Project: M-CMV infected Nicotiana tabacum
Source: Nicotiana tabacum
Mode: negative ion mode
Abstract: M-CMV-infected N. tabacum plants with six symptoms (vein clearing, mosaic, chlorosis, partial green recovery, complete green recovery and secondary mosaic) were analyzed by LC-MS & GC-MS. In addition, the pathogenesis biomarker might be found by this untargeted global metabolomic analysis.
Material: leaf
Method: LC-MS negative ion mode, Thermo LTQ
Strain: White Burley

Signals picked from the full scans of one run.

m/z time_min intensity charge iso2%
382.9 5.34 1.4e3 - -
745.5 5.34 1.2e3 - -
599.1 5.34 1.1e3 - -
768.8 5.34 1.1e3 - -
631.3 5.34 9.7e2 - -
652.7 5.35 2.1e3 - -
852.4 5.35 1.6e3 - -
757.6 5.35 1.6e3 - -
539.5 5.35 1.6e3 - -
394.3 5.35 1.5e3 - -
491.3 5.35 1.4e3 - -
541.5 5.35 1.1e3 - -
495.3 5.35 1.0e3 - -
769.5 5.35 9.4e2 - -
988.8 5.35 2.7e3 - -
503.4 5.35 2.3e3 - -
839.5 5.35 2.1e3 - -
641.9 5.35 1.8e3 - -
613.6 5.35 1.7e3 - -
604.6 5.35 1.4e3 - -
905.0 5.35 1.3e3 - -
662.5 5.35 1.1e3 - -
862.3 5.35 9.7e2 - -
380.4 5.35 7.0e2 - -
822.4 5.36 4.5e3 - -
267.4 5.36 4.3e3 - -
989.7 5.36 2.9e3 - -
806.1 5.36 2.7e3 - -
415.3 5.36 2.7e3 - -
627.6 5.36 2.5e3 - -
855.6 5.36 1.9e3 - -
474.6 5.36 1.8e3 - -
411.5 5.36 1.7e3 - -
757.0 5.36 1.6e3 - -
708.9 5.36 1.3e3 - -
649.3 5.36 1.2e3 - -
697.0 5.36 9.7e2 - -
797.6 5.36 8.9e2 - -
275.3 5.37 3.5e3 - -
363.4 5.37 3.0e3 - -
399.5 5.37 2.2e3 - -
478.4 5.37 1.3e3 - -
389.3 5.37 1.2e3 - -
829.3 5.37 1.1e3 - -
641.6 5.38 4.4e3 - -
421.3 5.38 4.0e3 - -
481.5 5.38 3.8e3 - -
320.7 5.38 2.7e3 - -
392.8 5.38 2.4e3 - -
412.6 5.38 2.2e3 - -
841.1 5.38 1.9e3 - -
98.2 5.38 8.9e2 - -
658.4 5.38 4.2e3 - -
864.6 5.38 2.4e3 - -
379.4 5.38 2.3e3 - -
668.5 5.38 2.2e3 - -
788.5 5.38 2.2e3 - -
742.6 5.38 2.0e3 - -
480.6 5.38 1.9e3 - -
851.9 5.38 1.8e3 - -
168.2 5.38 1.7e3 - -
338.3 5.38 1.6e3 - -
854.6 5.38 1.4e3 - -
493.5 5.38 1.3e3 - -
629.6 5.38 1.2e3 - -
753.6 5.38 1.2e3 - -
582.4 5.38 9.7e2 - -
442.6 5.38 7.1e2 - -
648.4 5.39 4.2e3 - -
407.4 5.39 3.5e3 - -
794.4 5.39 3.3e3 - -
856.0 5.39 2.7e3 - -
745.5 5.39 2.3e3 - -
152.1 5.39 2.2e3 - -
429.1 5.39 1.7e3 - -
930.1 5.39 1.7e3 - -
692.9 5.39 1.5e3 - -
574.5 5.39 1.4e3 - -
571.4 5.39 1.4e3 - -
953.5 5.39 1.3e3 - -
170.2 5.39 1.2e3 - -
724.6 5.39 1.1e3 - -
932.7 5.39 7.6e2 - -
496.7 5.40 2.0e3 - -
941.9 5.40 1.9e3 - -
826.6 5.40 1.7e3 - -
197.3 5.40 1.4e3 - -
118.1 5.40 1.1e3 - -
382.5 5.40 9.9e2 - -
588.6 5.40 7.9e2 - -
881.5 5.40 4.2e3 - -
842.6 5.40 3.6e3 - -
376.1 5.40 3.1e3 - -
351.4 5.40 2.8e3 - -
573.4 5.40 2.1e3 - -
456.6 5.40 1.9e3 - -
863.6 5.40 1.4e3 - -
919.7 5.40 1.1e3 - -
198.3 5.40 8.1e2 - -
554.7 5.41 4.1e3 - -
